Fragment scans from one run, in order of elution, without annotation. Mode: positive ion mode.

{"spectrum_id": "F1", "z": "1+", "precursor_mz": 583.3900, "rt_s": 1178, "msms": [[527.2974, 13], [527.1833, 26], [526.1804, 6], [471.1200, 6], [470.1167, 3], [395.0894, 6], [394.0870, 5], [365.1939, 3], [339.0269, 4], [338.0247, 3], [337.0221, 4], [219.1729, 100], [163.1107, 7]]}

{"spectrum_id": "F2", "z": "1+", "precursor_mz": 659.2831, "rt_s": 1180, "msms": [[659.2750, 100], [642.3628, 7], [641.4803, 16], [640.4562, 3], [629.4598, 3], [624.3553, 5], [623.4135, 1], [603.3549, 3], [602.2607, 1], [599.3920, 1], [598.4545, 1], [597.5265, 1], [585.4265, 1], [560.4005, 1], [530.4244, 2], [529.4025, 4], [518.3342, 1], [515.2043, 1], [471.4178, 1], [459.2932, 1], [403.2617, 1], [391.1981, 1], [375.2007, 1], [335.1919, 1], [291.2266, 1], [289.1503, 1], [265.1609, 1], [177.0147, 1]]}

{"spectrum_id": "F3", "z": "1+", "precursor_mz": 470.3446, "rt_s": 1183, "msms": [[470.3395, 100], [453.2792, 7], [452.3259, 97], [432.2895, 3], [415.0935, 3], [414.0900, 15], [413.0078, 3], [316.3233, 3], [298.2607, 3], [288.2098, 7], [271.1311, 2], [270.2378, 51]]}

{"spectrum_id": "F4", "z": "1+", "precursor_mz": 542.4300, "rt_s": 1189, "msms": [[525.3532, 17], [524.3619, 12], [523.4182, 5], [507.2970, 4], [498.4443, 2], [497.5257, 2], [495.3618, 2], [494.4565, 2], [487.2248, 7], [486.3096, 3], [365.1366, 4], [360.1936, 53], [359.1807, 100], [358.1787, 52], [342.1851, 2], [341.1700, 3], [329.2048, 2], [311.1383, 3], [283.1315, 17], [282.1203, 39], [281.1237, 33], [221.0169, 3], [197.0688, 4], [196.0650, 14], [195.0642, 18], [149.0473, 2]]}

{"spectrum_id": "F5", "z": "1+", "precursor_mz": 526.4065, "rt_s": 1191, "msms": [[509.3747, 10], [508.3203, 13], [471.1835, 6], [470.1298, 12], [469.0927, 3], [385.2513, 12], [365.1593, 2], [345.1870, 3], [344.1749, 100], [326.1811, 7], [267.1081, 5], [211.0301, 6], [195.0630, 2]]}

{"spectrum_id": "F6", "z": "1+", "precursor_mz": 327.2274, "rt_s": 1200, "msms": [[310.2723, 5], [309.1878, 100], [308.2375, 6], [299.1916, 19], [291.1996, 9], [285.1613, 14], [284.2641, 4], [283.2235, 8], [281.1614, 15], [271.1184, 64], [269.2867, 6], [267.1399, 7], [265.2955, 5], [261.3061, 4], [257.1240, 5], [253.1478, 9], [250.9576, 29], [245.1200, 7], [243.1458, 4], [239.1961, 5], [225.2468, 4], [221.1308, 4], [215.1715, 7], [211.1691, 6], [177.1311, 6], [175.0809, 5], [135.0382, 7], [133.0183, 9]]}

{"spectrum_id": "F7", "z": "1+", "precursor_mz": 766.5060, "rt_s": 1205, "msms": [[749.4991, 100], [748.5598, 13], [747.8642, 3], [731.5292, 4], [723.6337, 3], [722.6191, 2], [707.5196, 3], [706.4849, 33], [705.5143, 4], [668.5245, 3], [625.5394, 30], [623.4462, 3], [335.2223, 6], [309.0784, 6], [291.1909, 9], [221.1496, 5], [184.0165, 6], [178.0914, 2], [177.0325, 97]]}

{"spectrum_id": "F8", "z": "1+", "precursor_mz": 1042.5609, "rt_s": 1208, "msms": [[1025.5233, 11], [927.4986, 7], [909.4957, 5], [857.4576, 30], [778.2169, 2], [777.4028, 100], [759.4340, 3], [737.2802, 3], [573.3543, 13], [493.2584, 48], [475.3623, 3], [289.1669, 19]]}

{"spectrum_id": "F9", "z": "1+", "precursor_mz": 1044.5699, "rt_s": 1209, "msms": [[1030.8770, 7], [1028.6326, 7], [1027.4812, 24], [1026.5133, 31], [1009.4321, 6], [1000.5782, 5], [998.5123, 5], [991.3331, 5], [988.8392, 7], [959.6398, 5], [929.5798, 17], [859.4818, 57], [858.5334, 25], [857.6653, 5], [819.4476, 14], [779.4773, 100], [778.3943, 77], [777.5570, 19], [610.3622, 6], [575.3464, 9], [574.3179, 21], [570.3682, 8], [535.3917, 6], [495.3760, 24], [494.2969, 49], [493.3322, 22], [290.1475, 21], [289.1121, 15]]}

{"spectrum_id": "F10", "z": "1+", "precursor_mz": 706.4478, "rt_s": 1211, "msms": [[695.0780, 4], [689.4358, 30], [688.4218, 38], [676.3904, 3], [671.4716, 17], [670.6346, 5], [663.6418, 3], [662.6645, 5], [660.4321, 5], [650.3578, 2], [646.4385, 5], [645.2667, 3], [636.3691, 2], [633.3564, 16], [632.4240, 2], [617.6389, 3], [615.2962, 13], [608.7346, 2], [580.4058, 6], [578.0353, 3], [577.2388, 58], [576.1767, 2], [565.4249, 8], [559.3733, 8], [521.2646, 15], [441.3408, 3], [185.0387, 4], [183.9862, 100]]}

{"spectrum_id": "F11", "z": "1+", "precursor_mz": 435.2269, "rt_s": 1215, "msms": [[417.1987, 13], [379.1344, 100], [361.1146, 24], [323.0636, 19], [305.0690, 4]]}

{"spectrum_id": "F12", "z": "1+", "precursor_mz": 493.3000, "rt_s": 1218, "msms": [[476.2953, 4], [475.3163, 4], [437.2250, 100], [436.2281, 35], [435.2389, 3], [419.2272, 4], [418.2240, 2], [381.1600, 5], [380.1427, 4], [325.1361, 3], [324.1706, 4], [184.0253, 14]]}

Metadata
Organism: Homo sapiens
Mass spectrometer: LTQ Orbitrap Velos
Preparation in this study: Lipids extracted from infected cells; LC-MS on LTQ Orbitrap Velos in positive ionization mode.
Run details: time: 36 h post-infection; treatment: mock infection; method: lipidomics, positive ionization, LTQ Orbitrap Velos; strain: 2B4; dose: MOI 5; material: cells
Study: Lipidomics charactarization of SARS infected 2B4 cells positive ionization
